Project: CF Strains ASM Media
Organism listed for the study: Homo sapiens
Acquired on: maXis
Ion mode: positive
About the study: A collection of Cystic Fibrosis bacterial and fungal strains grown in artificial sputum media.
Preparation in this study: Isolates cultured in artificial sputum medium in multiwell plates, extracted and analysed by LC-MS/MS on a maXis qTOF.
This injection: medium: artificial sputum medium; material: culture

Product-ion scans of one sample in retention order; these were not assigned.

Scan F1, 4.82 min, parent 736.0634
115.0369[18%] | 149.0095[19%] | 215.0726[22%] | 249.1963[14%] |
254.8152[15%] | 295.0256[12%] | 316.8759[17%] | 320.0508[13%] |
333.0104[12%] | 345.0705[10%] | 346.1163[15%] | 361.2071[12%] |
373.9012[9%] | 384.1528[18%] | 392.9180[13%] | 396.6821[11%] |
406.3893[17%] | 414.9414[14%] | 418.0896[14%] | 437.1870[10%] |
452.2062[9%] | 455.2295[11%] | 465.5170[10%] | 474.5544[10%] |
481.1986[17%] | 507.8925[12%] | 535.9051[12%] | 551.8522[15%] |
563.0835[11%] | 568.7961[12%] | 575.1906[12%] | 644.0077[100%] |
645.0222[12%] | 694.9441[15%] | 695.1484[10%] | 734.2371[13%]

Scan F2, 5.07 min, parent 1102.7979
209.1492[11%] | 242.1845[16%] | 321.2112[11%] | 323.1951[10%] |
356.9562[9%] | 359.1020[10%] | 376.0222[12%] | 376.9398[12%] |
441.1570[10%] | 447.2403[12%] | 458.9567[10%] | 482.9490[10%] |
540.9112[30%] | 541.9157[12%] | 542.9160[22%] | 544.2574[10%] |
560.8942[55%] | 561.8945[21%] | 562.8964[100%] | 562.9459[14%] |
564.8890[64%] | 565.8981[11%] | 569.0426[9%] | 578.9008[9%] |
585.9000[11%] | 605.0993[10%] | 605.9260[15%] | 647.1645[12%] |
751.1056[9%] | 862.8599[9%] | 967.8859[9%] | 973.3854[9%] |
1038.6976[13%] | 1044.9277[11%] | 1055.5895[14%] | 1082.7783[9%]

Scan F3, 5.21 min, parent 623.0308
52.9371[8%] | 60.9086[9%] | 125.9891[10%] | 127.9882[9%] |
151.0084[13%] | 168.1562[10%] | 184.9667[9%] | 187.1685[8%] |
229.9561[10%] | 238.8610[8%] | 254.9261[13%] | 274.9271[10%] |
329.9555[13%] | 331.9578[9%] | 333.9736[11%] | 347.7045[8%] |
349.9631[10%] | 353.9582[13%] | 373.9614[10%] | 393.9670[37%] |
413.9712[12%] | 415.9763[22%] | 455.9865[31%] | 457.9909[9%] |
475.9932[18%] | 477.9877[51%] | 479.9571[9%] | 495.9945[10%] |
520.0102[11%] | 540.0060[89%] | 541.0124[14%] | 558.0112[41%] |
560.0119[8%] | 612.2888[9%] | 621.0311[10%] | 623.0295[100%]

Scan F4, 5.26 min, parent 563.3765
137.0976[9%] | 155.0261[8%] | 172.9718[10%] | 174.1477[10%] |
179.0559[13%] | 191.0198[10%] | 193.9377[7%] | 226.0179[11%] |
233.0196[8%] | 240.9544[7%] | 249.1507[8%] | 255.1195[8%] |
320.8633[10%] | 339.1832[7%] | 344.8705[8%] | 354.8760[12%] |
355.2019[11%] | 355.9404[8%] | 367.1165[9%] | 373.8852[10%] |
376.8777[7%] | 377.0205[6%] | 415.1553[7%] | 415.7428[8%] |
421.0123[7%] | 427.1363[6%] | 432.9156[6%] | 469.1904[6%] |
481.1803[11%] | 486.7999[8%] | 506.6917[7%] | 529.1700[8%] |
545.0916[11%] | 546.9728[8%] | 561.3433[8%] | 563.3751[100%]

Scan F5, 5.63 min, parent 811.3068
130.9990[4%] | 172.0816[5%] | 185.0829[5%] | 229.1428[5%] |
273.7624[6%] | 275.9804[5%] | 295.0838[5%] | 342.9207[5%] |
357.2958[4%] | 365.0668[6%] | 389.2185[5%] | 401.8533[4%] |
409.1613[4%] | 410.1807[5%] | 415.2772[4%] | 424.7531[5%] |
425.1349[100%] | 426.1374[26%] | 427.1311[12%] | 428.1324[7%] |
451.1834[5%] | 510.6599[5%] | 528.0553[5%] | 534.0587[4%] |
639.4650[4%] | 675.6378[5%] | 729.0632[4%]

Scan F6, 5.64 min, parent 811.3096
123.1125[6%] | 150.9692[9%] | 153.0893[6%] | 183.1139[5%] |
193.0005[12%] | 194.0762[8%] | 231.1391[8%] | 238.8240[6%] |
250.2377[6%] | 279.9507[8%] | 356.0606[8%] | 387.0096[7%] |
409.1551[6%] | 410.1660[7%] | 415.2933[9%] | 425.1373[100%] |
425.2035[9%] | 426.1396[42%] | 426.2332[6%] | 427.1291[17%] |
429.0450[8%] | 430.8338[6%] | 503.1142[6%] | 538.0649[9%] |
548.9833[6%] | 567.0427[7%] | 570.9451[7%] | 608.8550[7%] |
609.9051[7%] | 619.0161[6%] | 627.5570[7%] | 644.0322[8%] |
673.3145[6%] | 679.9797[6%] | 699.0314[6%] | 772.1706[6%]

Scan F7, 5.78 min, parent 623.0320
125.9917[13%] | 131.9563[7%] | 186.9672[8%] | 208.9736[7%] |
231.8317[7%] | 258.1353[8%] | 269.9391[13%] | 270.9868[8%] |
274.9390[9%] | 282.2874[12%] | 289.9414[17%] | 290.9310[9%] |
290.9799[7%] | 293.1745[8%] | 303.9595[8%] | 386.6694[7%] |
393.9699[32%] | 412.4260[7%] | 413.9798[10%] | 414.0626[7%] |
415.9751[11%] | 455.9833[36%] | 460.0256[8%] | 475.9937[10%] |
476.0682[7%] | 477.9884[30%] | 495.9975[8%] | 539.9483[8%] |
540.0049[77%] | 540.0970[8%] | 541.0141[18%] | 558.0175[30%] |
559.0083[14%] | 620.4956[7%] | 621.4050[11%] | 623.0307[100%]

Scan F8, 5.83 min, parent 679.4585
117.0915[18%] | 123.0420[14%] | 131.0035[11%] | 135.1149[16%] |
147.0961[16%] | 181.0376[15%] | 199.1295[15%] | 237.1435[14%] |
293.2256[14%] | 315.9844[12%] | 318.8637[14%] | 347.2448[17%] |
419.2280[18%] | 435.0237[15%] | 453.1957[11%] | 454.1820[14%] |
458.9349[13%] | 459.8978[11%] | 462.0403[12%] | 463.9823[15%] |
470.9535[12%] | 471.0354[13%] | 471.1217[15%] | 491.7424[15%] |
512.9039[12%] | 515.0580[14%] | 528.0232[12%] | 549.9106[11%] |
575.9767[19%] | 590.9915[12%] | 603.1687[11%] | 606.2777[11%] |
620.9712[11%] | 622.0268[25%] | 677.4525[13%] | 679.4619[100%]

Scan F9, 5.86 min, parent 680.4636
52.9169[26%] | 232.2618[15%] | 271.2160[17%] | 297.2151[18%] |
303.8799[21%] | 306.7873[20%] | 320.9010[18%] | 337.2058[23%] |
347.1115[30%] | 370.9891[19%] | 437.1949[22%] | 438.1889[13%] |
443.1254[15%] | 446.7608[21%] | 453.2004[24%] | 454.1694[18%] |
461.1991[12%] | 466.7440[16%] | 468.2655[14%] | 480.7710[16%] |
485.6782[12%] | 510.9700[24%] | 523.1925[13%] | 526.2708[16%] |
527.1284[18%] | 566.0445[18%] | 568.1558[22%] | 587.0645[14%] |
599.1576[15%] | 601.0471[21%] | 605.0108[15%] | 622.0217[23%] |
623.0338[19%] | 665.2100[17%] | 678.4930[13%] | 680.4617[100%]

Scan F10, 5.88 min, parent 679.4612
111.0790[7%] | 161.0110[7%] | 164.9266[4%] | 202.1087[6%] |
214.9007[6%] | 220.1869[10%] | 223.1317[5%] | 243.0144[6%] |
261.1530[5%] | 275.1161[5%] | 287.1511[4%] | 315.1021[5%] |
316.1403[6%] | 323.0201[7%] | 336.9325[9%] | 365.1546[6%] |
372.0471[5%] | 400.1581[7%] | 426.8045[6%] | 437.1838[6%] |
447.0219[8%] | 460.8326[5%] | 461.0331[5%] | 468.9503[5%] |
469.1440[5%] | 487.0246[8%] | 489.8803[4%] | 505.1234[6%] |
516.8785[5%] | 533.2762[5%] | 565.0287[5%] | 589.0175[5%] |
636.1072[5%] | 640.9948[5%] | 645.3000[5%] | 679.4617[100%]

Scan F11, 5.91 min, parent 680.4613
174.0090[33%] | 177.0853[24%] | 191.1192[31%] | 232.0622[37%] |
246.1450[24%] | 285.1672[25%] | 301.2214[33%] | 312.7845[24%] |
317.0282[28%] | 332.1876[31%] | 335.1943[34%] | 357.9015[25%] |
359.2205[26%] | 365.2648[27%] | 369.1732[34%] | 438.8388[37%] |
444.1895[24%] | 447.2615[29%] | 461.2680[28%] | 463.9659[26%] |
475.2910[21%] | 505.0029[28%] | 512.1621[22%] | 518.9913[26%] |
523.2569[31%] | 544.2206[31%] | 568.8201[26%] | 573.0093[37%] |
580.1597[21%] | 587.0990[19%] | 606.3961[22%] | 619.7740[26%] |
621.0267[37%] | 621.0663[22%] | 622.0199[28%] | 680.4617[100%]

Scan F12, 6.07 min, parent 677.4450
142.9452[8%] | 171.1571[10%] | 197.0787[7%] | 211.0999[8%] |
218.0739[6%] | 247.0312[8%] | 258.7874[6%] | 314.9147[8%] |
324.1032[8%] | 333.1734[7%] | 343.1195[7%] | 360.8140[6%] |
367.1245[9%] | 395.2182[11%] | 405.1957[10%] | 417.1955[8%] |
424.8105[15%] | 435.8991[9%] | 437.1938[100%] | 438.1965[41%] |
438.2638[6%] | 439.1090[8%] | 439.1968[8%] | 446.8491[7%] |
501.0476[7%] | 501.4883[8%] | 507.0279[8%] | 512.7150[7%] |
513.1066[6%] | 516.1190[6%] | 537.4843[10%] | 579.1635[6%] |
583.0353[7%] | 584.3800[10%] | 588.8962[9%] | 677.4547[11%]

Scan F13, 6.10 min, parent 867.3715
437.1901[13%] | 453.1673[100%] | 454.1693[31%] | 455.1678[17%]

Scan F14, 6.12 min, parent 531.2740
60.0382[7%] | 92.0552[5%] | 103.0339[5%] | 107.0885[7%] |
108.0410[6%] | 118.0855[5%] | 119.0832[11%] | 120.0875[7%] |
133.0616[5%] | 133.9873[7%] | 136.0802[10%] | 146.9491[6%] |
159.0242[8%] | 166.9134[5%] | 171.1025[6%] | 217.1267[6%] |
221.0665[6%] | 227.0922[4%] | 231.0395[6%] | 247.0468[5%] |
267.1393[5%] | 293.1474[6%] | 299.0891[5%] | 316.8224[4%] |
339.1982[5%] | 388.9048[5%] | 407.1667[5%] | 418.7845[6%] |
437.1954[100%] | 438.1976[23%] | 438.2845[4%] | 439.1971[5%] |
441.3069[6%] | 461.1948[6%] | 478.1375[4%] | 489.1540[4%]

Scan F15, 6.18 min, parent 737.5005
135.0804[8%] | 151.0022[7%] | 164.0037[7%] | 174.9516[7%] |
175.1305[9%] | 225.0212[7%] | 277.1476[9%] | 313.0059[6%] |
321.1435[6%] | 324.1385[7%] | 330.9713[6%] | 336.2103[7%] |
367.2201[6%] | 367.3534[8%] | 408.2910[7%] | 409.8590[9%] |
437.1940[100%] | 437.2743[7%] | 438.1959[40%] | 439.2002[13%] |
441.8671[6%] | 449.1678[6%] | 465.4226[9%] | 477.1996[8%] |
502.1255[6%] | 504.7704[10%] | 510.7278[6%] | 522.1160[6%] |
582.1530[9%] | 584.9717[7%] | 642.4903[8%] | 643.1808[8%] |
645.0121[8%] | 647.0685[7%] | 655.0317[8%] | 737.5068[93%]

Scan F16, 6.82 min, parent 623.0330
99.9518[9%] | 123.1192[12%] | 188.0104[10%] | 212.9205[8%] |
223.9726[8%] | 248.9815[12%] | 269.9375[8%] | 271.9301[8%] |
274.9335[10%] | 291.9133[8%] | 313.1991[8%] | 331.9551[10%] |
349.9616[11%] | 351.8496[10%] | 353.9555[9%] | 391.9627[11%] |
393.9756[29%] | 413.9735[12%] | 415.9709[9%] | 417.3011[9%] |
435.9774[10%] | 455.9834[10%] | 457.9686[11%] | 459.2544[8%] |
463.2217[11%] | 475.9944[33%] | 477.9889[54%] | 478.9899[12%] |
495.7754[8%] | 512.7329[8%] | 540.0071[100%] | 541.0148[26%] |
558.0134[24%] | 620.3850[10%] | 621.3033[9%] | 623.0342[72%]

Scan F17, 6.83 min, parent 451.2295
193.0861[10%] | 215.0316[9%] | 219.0172[8%] | 233.1230[8%] |
246.9718[8%] | 275.9011[7%] | 279.1531[7%] | 285.1802[6%] |
292.9637[6%] | 297.1294[9%] | 305.2259[8%] | 335.1902[10%] |
338.9785[9%] | 359.2486[6%] | 359.3617[6%] | 365.0212[10%] |
371.1538[6%] | 375.2090[8%] | 378.2609[8%] | 405.1196[7%] |
412.1880[7%] | 412.2526[5%] | 439.4423[5%] | 448.2368[11%] |
451.2291[100%]

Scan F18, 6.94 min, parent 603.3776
113.0062[6%] | 133.0821[7%] | 142.9498[5%] | 173.0215[8%] |
189.1725[9%] | 198.1292[12%] | 209.1173[8%] | 213.1524[6%] |
221.0930[9%] | 225.2146[9%] | 247.1966[7%] | 260.9566[5%] |
262.9255[7%] | 263.2383[6%] | 265.1252[8%] | 291.1934[8%] |
307.1439[12%] | 307.2224[13%] | 309.1592[9%] | 311.2529[5%] |
318.9203[6%] | 319.2240[100%] | 320.2278[21%] | 320.9720[9%] |
321.2213[6%] | 325.3817[5%] | 335.1681[8%] | 341.1961[7%] |
360.8023[6%] | 372.1729[8%] | 385.3063[5%] | 415.2120[5%] |
501.3810[10%] | 547.2750[7%] | 558.3190[6%] | 567.3406[6%]

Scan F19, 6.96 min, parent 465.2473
159.0442[8%] | 164.9263[6%] | 172.9875[6%] | 190.9595[5%] |
195.0383[9%] | 198.0565[8%] | 205.1264[11%] | 213.1119[7%] |
223.1313[6%] | 278.2632[9%] | 278.8940[6%] | 291.1935[7%] |
307.2991[10%] | 313.1954[9%] | 317.1798[8%] | 319.2166[7%] |
327.1988[6%] | 329.1398[7%] | 335.1921[7%] | 339.2273[9%] |
341.0384[8%] | 355.2133[7%] | 366.0434[13%] | 371.1667[6%] |
372.1500[5%] | 374.1699[6%] | 386.2825[11%] | 389.1909[6%] |
404.1437[8%] | 405.2635[7%] | 420.1686[7%] | 421.1960[8%] |
425.2692[5%] | 450.0270[9%] | 463.5070[6%] | 465.2443[100%]

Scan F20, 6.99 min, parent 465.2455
80.9454[7%] | 133.0661[6%] | 145.0539[6%] | 151.0278[5%] |
169.0208[5%] | 201.0105[5%] | 208.9708[5%] | 214.0880[6%] |
217.1295[7%] | 219.1289[3%] | 245.1444[5%] | 274.9673[5%] |
294.1045[3%] | 298.1753[3%] | 315.2286[4%] | 316.0974[5%] |
316.6702[4%] | 317.0736[6%] | 317.1762[5%] | 318.1825[7%] |
318.2108[4%] | 320.2175[4%] | 327.2912[10%] | 335.1877[6%] |
339.0333[3%] | 353.2043[4%] | 355.1196[5%] | 360.9195[4%] |
371.1689[6%] | 378.1177[5%] | 397.1845[5%] | 405.2394[3%] |
421.1716[4%] | 423.2915[6%] | 460.4350[4%] | 465.2476[100%]

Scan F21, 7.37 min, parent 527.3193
85.0326[13%] | 98.9804[9%] | 104.1052[19%] | 107.0063[10%] |
113.0592[9%] | 116.0677[11%] | 132.1072[10%] | 136.1243[9%] |
147.0022[10%] | 150.0913[12%] | 154.1267[13%] | 165.0031[10%] |
167.9840[14%] | 169.1036[10%] | 184.0736[45%] | 185.0695[11%] |
187.0602[11%] | 188.0562[12%] | 193.1166[20%] | 211.1288[77%] |
212.1321[14%] | 247.2219[10%] | 301.1412[26%] | 342.3198[11%] |
357.1893[41%] | 358.1934[16%] | 363.2538[9%] | 365.9145[14%] |
380.7589[9%] | 381.2621[63%] | 382.2619[26%] | 437.1661[9%] |
465.2432[13%] | 483.3244[10%] | 506.3659[12%] | 527.3219[100%]

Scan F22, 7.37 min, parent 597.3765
256.9552[4%] | 259.1074[5%] | 261.0276[5%] | 270.0323[5%] |
275.9145[5%] | 293.1034[4%] | 297.0580[4%] | 301.1404[31%] |
302.1439[10%] | 304.0880[5%] | 315.1974[4%] | 317.2045[8%] |
319.1161[5%] | 319.1516[4%] | 319.2241[100%] | 320.2284[23%] |
321.2372[4%] | 322.2415[5%] | 331.1732[4%] | 336.9140[4%] |
338.2252[5%] | 344.8599[4%] | 347.1969[4%] | 358.1721[5%] |
504.3639[4%] | 583.2756[5%] | 595.3810[27%] | 595.4606[5%] |
597.3784[5%]

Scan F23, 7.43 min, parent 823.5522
98.9844[19%] | 140.0581[10%] | 166.9803[12%] | 183.0307[10%] |
184.0741[19%] | 257.2452[11%] | 261.2525[10%] | 279.2397[14%] |
301.1315[15%] | 317.2896[13%] | 337.1914[12%] | 342.2182[13%] |
357.2322[11%] | 393.1465[12%] | 409.0665[10%] | 442.3895[15%] |
450.3734[10%] | 461.1524[11%] | 514.7833[13%] | 526.2864[21%] |
527.0421[11%] | 527.3165[100%] | 527.4254[25%] | 528.2018[9%] |
528.3246[19%] | 529.3446[14%] | 540.1516[10%] | 543.2792[10%] |
546.8807[12%] | 633.5826[10%] | 661.6212[11%] | 705.4007[14%] |
729.4932[14%] | 766.7565[10%] | 783.9930[11%] | 786.4607[9%]

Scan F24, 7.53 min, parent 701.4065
96.9185[12%] | 98.9803[11%] | 99.1149[18%] | 102.0676[14%] |
123.1148[12%] | 173.0190[10%] | 177.1168[13%] | 184.0705[67%] |
233.1624[12%] | 242.2832[10%] | 247.2624[13%] | 265.3099[13%] |
281.1261[10%] | 282.0801[10%] | 315.1024[14%] | 315.2040[15%] |
319.2153[11%] | 341.2043[11%] | 345.9939[11%] | 350.2964[11%] |
371.1691[13%] | 405.1316[10%] | 409.2893[18%] | 418.9187[12%] |
482.2580[10%] | 531.2734[12%] | 555.3475[42%] | 556.3755[17%] |
563.0688[10%] | 563.5023[25%] | 564.5023[10%] | 606.5601[10%] |
607.5510[10%] | 608.1440[15%] | 611.2855[11%] | 701.4074[100%]

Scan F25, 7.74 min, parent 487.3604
126.1329[8%] | 131.0105[14%] | 139.9992[11%] | 202.1086[15%] |
216.9189[8%] | 242.2865[10%] | 246.1572[11%] | 247.9288[6%] |
284.2613[7%] | 296.3043[5%] | 321.2414[11%] | 321.2823[7%] |
337.2060[7%] | 340.3269[7%] | 359.2601[11%] | 364.2736[10%] |
413.1857[10%] | 416.4043[10%] | 426.3033[6%] | 439.2716[8%] |
445.1951[13%] | 449.2308[9%] | 452.1680[7%] | 453.2380[14%] |
467.2210[7%] | 478.2508[8%] | 487.3638[100%]

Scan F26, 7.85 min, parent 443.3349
102.0909[10%] | 137.8787[11%] | 151.1428[10%] | 168.0815[6%] |
175.1462[10%] | 182.1014[8%] | 184.0676[7%] | 202.1086[9%] |
241.1584[7%] | 242.9584[7%] | 255.1516[8%] | 283.2673[7%] |
284.2714[9%] | 285.1434[10%] | 285.2777[8%] | 290.9429[9%] |
296.0272[7%] | 297.0678[8%] | 300.3041[9%] | 301.2936[14%] |
302.2881[8%] | 319.1409[8%] | 340.3239[10%] | 341.2406[8%] |
341.3307[13%] | 341.3875[10%] | 342.2549[9%] | 350.9033[7%] |
355.2286[7%] | 370.2125[7%] | 378.3036[7%] | 404.1801[8%] |
425.2860[11%] | 440.3958[7%] | 441.3531[7%] | 443.3343[100%]

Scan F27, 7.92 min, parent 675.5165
184.0689[6%] | 319.2289[7%] | 321.1794[4%] | 321.2383[100%] |
321.2868[4%] | 322.2423[16%] | 359.2488[5%] | 377.2693[20%] |
377.3122[5%] | 378.2715[15%] | 402.2003[5%] | 537.4937[5%]

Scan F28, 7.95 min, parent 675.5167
112.0699[11%] | 124.1137[16%] | 141.1044[9%] | 175.1434[10%] |
181.9561[9%] | 184.0814[13%] | 199.1659[12%] | 240.2422[9%] |
276.9222[11%] | 291.1935[10%] | 317.8812[9%] | 319.2245[16%] |
319.2614[9%] | 320.2602[9%] | 321.0754[8%] | 321.2409[100%] |
321.2766[21%] | 322.2459[9%] | 323.2510[15%] | 324.1424[10%] |
340.8438[9%] | 348.2455[8%] | 351.2382[9%] | 361.1650[9%] |
376.2439[9%] | 377.1751[9%] | 377.2632[59%] | 377.3128[9%] |
378.2720[16%] | 389.2183[9%] | 456.3497[9%] | 532.2889[9%] |
534.4466[10%] | 578.5031[10%] | 625.4721[14%] | 637.4104[9%]

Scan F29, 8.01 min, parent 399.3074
114.0888[10%] | 122.0826[7%] | 145.0972[8%] | 149.9915[5%] |
157.0551[10%] | 158.0857[3%] | 183.1168[5%] | 207.1159[10%] |
218.1092[8%] | 253.0982[7%] | 262.3171[3%] | 264.2668[12%] |
267.0355[7%] | 278.8014[7%] | 283.1397[8%] | 284.8280[3%] |
322.3165[4%] | 341.2297[9%] | 352.3459[4%] | 372.8026[4%] |
373.9511[6%] | 379.4490[5%] | 381.3255[10%] | 385.3264[8%] |
397.3157[3%] | 399.3076[100%]

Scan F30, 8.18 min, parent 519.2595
118.0896[12%] | 138.0480[8%] | 141.0644[9%] | 164.9316[9%] |
184.0810[9%] | 186.9130[11%] | 189.0607[6%] | 209.0888[6%] |
231.2360[6%] | 237.1865[6%] | 269.8723[10%] | 275.0401[7%] |
307.1149[6%] | 308.1154[6%] | 328.2391[7%] | 335.2522[9%] |
340.6570[6%] | 363.1765[6%] | 364.1715[21%] | 366.1806[8%] |
377.2758[7%] | 391.3157[6%] | 400.3208[6%] | 415.3016[6%] |
418.3008[7%] | 439.0009[8%] | 446.4039[8%] | 456.9826[10%] |
461.3145[7%] | 465.2042[6%] | 478.3203[7%] | 478.3551[9%] |
482.3546[6%] | 516.3539[9%] | 517.3857[10%] | 519.2617[100%]
